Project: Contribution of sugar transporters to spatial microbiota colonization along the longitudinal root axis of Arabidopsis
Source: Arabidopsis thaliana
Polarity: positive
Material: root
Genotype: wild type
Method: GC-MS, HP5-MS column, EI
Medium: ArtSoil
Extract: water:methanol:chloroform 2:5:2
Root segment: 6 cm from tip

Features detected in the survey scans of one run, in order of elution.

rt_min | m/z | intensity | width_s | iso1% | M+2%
15.52 | 147.173 | 3.5e3 | 18 | - | -
15.57 | 319.156 | 7.6e3 | 2 | 34 | 21
15.57 | 282.186 | 5.9e3 | 2 | 21 | -
15.58 | 333.136 | 1.7e4 | 2 | 31 | 17
15.58 | 221.084 | 2.8e3 | 3 | - | -
15.58 | 292.133 | 1.4e4 | 2 | 29 | 17
15.58 | 305.140 | 9.9e3 | 2 | 32 | 23
15.58 | 319.154 | 7.5e3 | 2 | - | -
15.58 | 205.106 | 4.7e3 | 2 | - | -
15.58 | 433.171 | 2.7e3 | 2 | - | -
15.64 | 146.061 | 7.5e3 | 2 | - | -
15.65 | 236.108 | 3.7e3 | 2 | - | -
15.67 | 305.130 | 4.2e3 | 1 | - | -
15.67 | 232.079 | 4.1e3 | 2 | - | -
15.67 | 366.116 | 3.5e3 | 1 | 39 | 12
15.67 | 174.072 | 2.8e3 | 2 | - | -
15.67 | 143.037 | 7.8e3 | 2 | - | -
15.67 | 144.043 | 5.4e3 | 2 | - | -
15.67 | 218.102 | 4.0e3 | 1 | - | -
15.67 | 116.050 | 3.2e3 | 2 | - | -
15.71 | 437.194 | 3.3e3 | 1 | - | -
15.74 | 117.040 | 3.2e3 | 3 | - | -
15.79 | 143.051 | 3.9e3 | 2 | - | -
15.80 | 333.132 | 2.4e4 | 2 | 31 | 16
15.80 | 292.129 | 1.0e4 | 2 | 30 | 14
15.80 | 221.081 | 3.2e3 | 6 | 22 | -
15.80 | 219.099 | 3.3e3 | 3 | - | -
15.81 | 133.013 | 3.0e3 | 4 | - | -
15.81 | 69.068 | 4.1e3 | 5 | - | -
15.81 | 122.095 | 4.5e3 | 2 | - | -
15.81 | 136.110 | 4.4e3 | 2 | - | -
15.81 | 80.045 | 2.9e3 | 73 | - | -
15.82 | 189.083 | 1.1e4 | 2 | - | -
15.82 | 100.022 | 4.5e3 | 6 | - | -
15.82 | 374.158 | 3.3e3 | 1 | 34 | -
15.82 | 359.134 | 4.1e3 | 2 | 33 | -
15.86 | 78.026 | 5.2e3 | 37 | - | -
15.86 | 130.063 | 1.5e4 | 2 | - | -
15.86 | 102.044 | 7.4e3 | 2 | - | -
15.86 | 232.111 | 7.2e3 | 2 | - | -
